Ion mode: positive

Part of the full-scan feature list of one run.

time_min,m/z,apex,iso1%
9.18,409.158,3.4e1,-
9.20,387.175,1.3e3,30
9.20,474.245,2.1e2,45
9.20,121.064,2.0e2,12
9.20,466.218,2.0e2,34
9.20,404.203,1.7e2,30
9.20,488.260,8.1e1,-
9.20,267.122,7.2e1,-
9.20,486.096,5.4e1,-
9.20,281.097,4.6e1,-
9.20,222.048,3.5e1,-
9.20,487.106,3.4e1,-
9.22,418.219,2.2e2,27
9.22,105.070,1.5e2,12
9.22,489.103,1.4e2,30
9.22,323.041,8.9e1,26
9.22,432.235,8.4e1,40
9.22,267.119,6.8e1,-
9.22,487.099,3.7e1,-
9.23,111.018,1.5e2,-
9.23,112.016,6.7e1,-
9.27,243.881,4.8e1,-
9.27,154.966,2.7e1,-
9.28,184.987,5.9e1,-
9.28,182.962,3.5e1,-
9.30,100.958,2.7e1,-
9.34,140.987,6.5e1,-
9.35,145.954,7.3e1,-
9.37,128.952,2.9e1,-
9.39,187.923,3.4e1,-
9.44,135.970,2.9e1,-
9.45,154.968,3.6e1,-
9.51,141.959,1.2e2,-
9.52,111.018,1.3e2,-
9.54,112.958,3.8e1,-
9.56,186.955,6.9e1,-
9.59,138.978,8.2e1,-
9.61,187.928,3.6e1,-
9.64,243.884,4.8e1,-
9.69,140.994,6.2e1,-
9.76,140.991,7.4e1,-
9.78,154.966,3.7e1,-
9.79,142.987,3.4e1,-
9.81,100.957,2.8e1,-
9.86,209.190,4.1e1,-
9.88,111.018,2.3e2,-
9.88,112.016,9.3e1,-
9.96,187.924,3.5e1,-
10.02,185.985,2.9e1,-
10.05,112.015,1.0e2,-
10.05,245.877,2.7e1,-
10.08,100.956,2.9e1,-
10.10,184.985,7.9e1,-
10.13,112.960,3.2e1,-
10.15,145.954,7.5e1,-
10.15,100.959,2.7e1,-
10.17,142.991,2.8e1,-
10.20,145.957,5.9e1,-
10.22,191.178,8.7e1,16
10.22,135.116,5.8e1,-
10.24,253.216,1.1e2,-
10.24,346.290,4.5e1,-
10.24,332.277,3.0e1,-
10.25,346.295,4.4e1,-
10.30,140.994,5.6e1,-
10.30,182.962,3.4e1,-
10.34,149.931,2.7e1,-
10.37,140.953,5.2e1,-
10.41,243.883,5.8e1,-
10.44,245.879,2.9e1,-
10.47,185.925,2.7e1,-
10.54,112.016,6.7e1,-
10.58,113.964,1.3e2,-
10.59,133.973,5.4e1,-
10.59,354.283,3.4e1,-
10.61,112.961,2.9e1,-
10.66,184.985,8.6e1,-
10.68,187.926,3.1e1,-
10.73,112.016,7.5e1,-
10.76,186.966,5.8e1,-
10.76,147.932,3.1e1,-
10.78,182.963,3.5e1,-
10.85,297.081,2.9e1,-
10.92,141.959,9.5e1,-
10.93,154.971,3.2e1,-
10.95,243.884,6.6e1,-
10.97,154.967,3.3e1,-
10.98,245.883,2.8e1,-
11.00,147.940,2.7e1,-
11.02,186.981,4.2e1,-
11.04,140.951,4.0e1,-
11.04,186.953,3.9e1,-
11.05,182.961,3.0e1,-
11.09,241.883,5.4e1,26
11.17,140.955,4.4e1,-
11.19,133.975,6.3e1,-
11.32,147.936,3.2e1,-
11.38,112.015,1.0e2,-
11.39,243.882,7.0e1,-
11.43,154.966,2.9e1,-
11.48,158.964,5.6e1,-
11.49,111.519,3.3e1,-
11.56,147.941,3.0e1,-
11.56,142.990,3.0e1,-
11.63,241.884,5.8e1,-
11.65,243.884,7.3e1,-
11.65,245.877,2.9e1,-
11.87,140.951,4.3e1,-
11.87,186.980,3.4e1,-
11.90,101.965,5.8e1,-
11.97,572.430,4.1e1,30
12.00,138.979,8.6e1,-
12.00,528.408,4.4e1,44
12.02,528.415,5.0e1,39
12.04,243.885,8.2e1,-
12.07,111.017,2.8e2,-
12.07,112.016,1.4e2,-
12.07,440.353,4.5e1,30
12.07,111.521,3.0e1,-
12.11,396.323,3.5e1,-
12.14,101.070,3.2e1,-
12.16,140.950,3.0e1,-
12.17,186.971,5.2e1,-
12.19,182.963,3.3e1,-
12.26,356.275,4.6e1,-
12.33,154.966,2.9e1,-
12.34,145.955,7.9e1,-
12.38,140.952,3.4e1,-
12.43,140.994,6.3e1,-
12.43,241.882,5.4e1,-
12.45,100.960,2.9e1,-
12.45,114.958,2.8e1,-
12.50,111.018,2.1e2,-
12.51,140.955,2.7e1,-
12.53,101.072,2.9e1,-
12.55,117.960,9.0e1,-
12.55,371.099,5.1e1,-
12.58,245.879,4.3e1,-
12.62,279.160,3.8e1,-
12.63,149.023,7.3e1,-
12.63,279.154,3.1e1,-
12.80,243.883,8.3e1,-
12.80,186.980,4.3e1,-
12.84,140.991,6.8e1,-
12.84,245.878,3.5e1,-
12.84,114.962,2.7e1,-
12.86,241.883,5.2e1,-
12.86,158.962,2.9e1,-
12.99,245.881,3.9e1,-
13.01,111.018,1.9e2,-
13.04,182.962,5.1e1,-
13.09,112.016,8.9e1,-
13.09,101.073,3.6e1,-
13.09,100.958,3.1e1,-
13.11,141.961,5.4e1,-
13.11,139.988,5.4e1,-
13.11,111.520,2.9e1,-
13.21,140.996,4.7e1,-
13.21,244.881,2.8e1,-
13.23,138.981,6.9e1,-
13.26,140.990,6.5e1,-
13.31,141.961,6.6e1,-
13.48,140.994,6.3e1,-
13.50,158.961,2.7e1,-
13.59,243.884,9.1e1,-
13.62,182.962,7.3e1,-
13.62,241.883,4.7e1,-
13.62,186.981,3.8e1,-
13.64,245.877,4.4e1,-
13.65,111.017,2.4e2,-
13.65,112.016,1.0e2,-
13.65,111.519,4.2e1,-
13.67,245.880,4.1e1,-
13.67,101.072,3.2e1,-
13.72,834.611,3.1e1,50
13.79,790.595,4.1e1,43
13.79,101.070,3.9e1,-
13.79,142.991,3.0e1,-
13.82,746.561,6.3e1,45
13.84,790.584,4.5e1,39
13.86,702.536,7.6e1,-
13.86,139.988,4.3e1,-
13.86,101.072,3.9e1,-
13.89,111.520,3.6e1,-
13.91,658.509,9.3e1,37
13.93,245.876,3.9e1,-
13.93,703.538,3.4e1,-
13.96,241.882,3.7e1,-
13.96,659.508,3.6e1,-
13.96,615.482,3.5e1,-
13.99,614.482,8.5e1,45
14.01,570.455,1.0e2,32
14.03,571.452,3.1e1,-
14.06,445.113,1.1e2,-
14.08,526.427,8.0e1,-
14.08,494.172,5.8e1,-
14.08,464.129,3.0e1,-
14.08,186.981,2.9e1,-
14.10,446.117,6.4e1,-
14.10,463.129,5.9e1,-
14.10,371.100,5.3e1,-
14.10,297.080,4.9e1,-
14.10,447.118,4.2e1,-
14.10,465.127,2.7e1,-
14.13,141.960,5.0e1,-
14.16,112.016,9.0e1,-
14.20,659.510,4.5e1,-
14.25,614.474,7.2e1,56
14.25,186.981,3.1e1,-
14.28,140.991,5.5e1,-
14.39,482.403,4.8e1,-
14.40,141.958,4.0e1,-
14.45,111.519,2.8e1,-
14.49,147.935,2.8e1,-
14.52,367.186,3.0e1,-
14.57,570.453,4.6e1,37
14.62,427.377,5.5e1,42
14.62,526.431,4.2e1,28
14.64,256.264,1.4e2,21
14.64,245.878,4.9e1,-
14.84,270.278,1.3e2,26
14.90,282.277,2.6e2,-
14.90,283.276,5.3e1,-
14.93,284.909,3.3e1,-
14.96,186.978,3.4e1,-
14.98,526.424,3.4e1,-
15.03,223.987,3.7e1,-
15.03,147.938,3.0e1,-
15.05,184.985,7.1e1,-
15.05,139.986,5.3e1,-
15.05,241.883,4.5e1,-
15.12,102.506,2.9e1,-
15.13,117.960,1.1e2,-
15.15,100.011,1.3e2,-
15.15,142.991,2.7e1,-
15.17,100.959,4.0e1,-
15.18,115.964,2.2e2,-
15.20,140.994,6.2e1,-
15.22,100.507,4.7e2,-
15.22,111.017,4.4e2,-
15.22,112.016,1.8e2,-
15.22,147.935,4.7e1,-
15.22,113.014,4.1e1,-
15.22,241.885,4.1e1,-
15.22,658.509,3.4e1,-
15.22,112.515,3.3e1,-
15.22,223.990,3.2e1,-
15.24,101.507,8.2e1,-
15.24,101.009,7.6e1,-
15.27,245.879,7.1e1,-
15.27,526.432,3.2e1,-
15.29,243.884,1.7e2,-
15.29,182.962,9.4e1,-
15.29,111.519,6.3e1,-
15.29,139.988,6.2e1,-
15.30,927.246,3.2e1,-
15.32,113.964,7.6e1,-
15.32,133.975,7.2e1,-
15.34,538.148,3.6e1,-
15.35,371.100,2.2e2,36
15.35,554.171,2.1e2,47
15.35,568.192,1.2e2,-
15.35,569.194,7.3e1,-
15.35,537.148,6.0e1,-
15.35,582.205,5.0e1,-
15.35,520.137,4.6e1,-
15.37,139.986,5.2e1,-
15.39,243.883,1.5e2,22
15.39,138.978,1.1e2,-
15.41,391.283,2.9e1,-
15.41,135.971,2.7e1,-
15.42,223.990,3.3e1,-
15.44,186.977,3.1e1,-
15.47,141.957,4.2e1,-
15.49,141.961,5.4e1,-
15.49,570.454,3.6e1,51
15.51,271.270,9.5e2,23
15.59,140.985,6.5e1,-
15.59,715.199,2.7e1,-
15.63,112.015,7.1e1,-
15.66,147.932,4.2e1,-
15.69,526.426,3.5e1,-
15.71,614.477,4.3e1,-
15.71,658.503,3.2e1,-
15.73,338.338,3.5e2,32
15.73,385.347,8.3e1,-
15.73,145.955,4.0e1,-
15.73,111.519,3.4e1,-
15.75,570.452,3.7e1,-
15.75,526.417,3.3e1,-
15.78,144.982,3.7e1,-
15.83,410.927,4.8e1,-
15.83,102.088,3.2e1,-
15.83,103.958,3.0e1,-
15.83,397.212,3.0e1,-
15.85,408.923,8.8e1,36
15.85,406.929,6.3e1,-
15.85,407.923,5.0e1,-
15.86,526.424,3.4e1,-
15.88,147.933,5.3e1,-
15.88,182.960,4.0e1,-
15.90,526.434,3.4e1,-
15.90,145.953,3.0e1,-
15.92,391.281,3.2e1,-
15.98,339.339,2.7e1,-
16.00,284.292,2.9e2,17
16.00,138.976,3.0e1,-
16.05,228.197,4.9e1,-
16.05,271.271,3.7e1,-
16.07,310.307,5.4e2,25
16.12,149.933,4.5e1,-
16.15,143.960,4.8e1,-
16.22,336.324,1.0e2,-
16.37,170.095,2.9e1,-
16.44,103.957,3.1e1,-
16.48,149.933,3.8e1,-
16.61,149.930,3.4e1,-
16.65,101.070,2.7e2,-
16.87,610.173,3.2e1,-
16.92,147.931,2.8e1,-
17.04,536.171,5.8e1,-
17.04,537.162,3.0e1,-
17.07,338.340,2.6e2,29
17.07,228.192,1.1e2,-
17.09,147.932,3.3e1,-
17.11,149.931,2.9e1,-
17.19,144.982,4.7e1,-
17.58,103.956,3.4e1,-
17.62,102.091,9.1e1,-
17.62,102.128,7.3e1,-
17.67,357.258,2.8e1,-
17.74,226.950,7.5e1,-
17.75,430.906,4.1e1,-
17.75,698.214,2.7e1,56
17.79,242.924,3.7e1,-
17.82,453.781,4.1e2,-
17.84,111.018,3.6e2,-
17.84,182.963,3.0e2,-
17.84,306.890,2.1e2,-
17.84,100.013,2.0e2,-
17.84,112.016,1.8e2,-
17.84,103.960,1.6e2,-
17.84,410.785,1.2e2,-
17.84,223.986,1.1e2,-
17.84,299.886,1.1e2,-
17.84,272.884,6.8e1,-
17.85,140.953,2.5e2,-
17.85,137.965,1.9e2,-
17.85,108.963,1.1e2,-
17.85,126.968,5.6e1,-
17.85,242.891,5.4e1,-
17.87,154.968,2.0e2,-
17.87,241.883,6.8e1,-
17.87,204.967,2.9e1,-
17.92,113.961,6.9e2,-
17.92,258.882,2.4e2,-
17.92,185.984,1.8e2,-
17.92,112.958,1.6e2,-
17.92,230.876,3.8e1,-
17.92,243.886,2.7e1,-
17.94,141.956,9.1e2,-
17.94,303.880,2.3e2,-
17.94,246.862,2.1e2,-
17.94,155.002,2.1e2,-
17.94,408.783,1.9e2,-
17.94,114.968,1.7e2,-
17.94,142.963,1.4e2,-
17.94,263.863,1.2e2,-
17.94,260.873,9.7e1,-
17.94,111.969,8.5e1,-
17.94,525.696,6.0e1,-
17.94,318.792,3.7e1,-
17.94,454.781,3.6e1,-
17.94,570.700,3.1e1,-
17.96,139.964,9.6e1,-
17.96,201.008,8.8e1,-
17.96,512.820,6.4e1,-
17.96,149.955,6.0e1,-
17.96,136.460,5.6e1,-
17.96,406.778,5.5e1,-
17.96,131.973,4.6e1,-
17.96,412.778,4.1e1,-
17.96,597.636,3.7e1,-
17.96,714.552,2.9e1,-
17.97,158.960,6.0e2,-
17.97,128.952,1.7e2,-
17.97,182.973,1.4e2,-
17.97,363.789,7.5e1,-
17.97,480.703,7.5e1,-
17.97,112.016,4.5e1,-
17.97,482.692,4.4e1,-
17.97,411.772,3.7e1,-
17.97,639.610,3.1e1,-
17.99,287.886,1.3e2,-
17.99,159.966,1.1e2,-
17.99,117.936,9.9e1,-
17.99,262.860,9.7e1,-
17.99,275.882,8.1e1,-
17.99,156.969,6.6e1,-
17.99,640.607,3.4e1,-
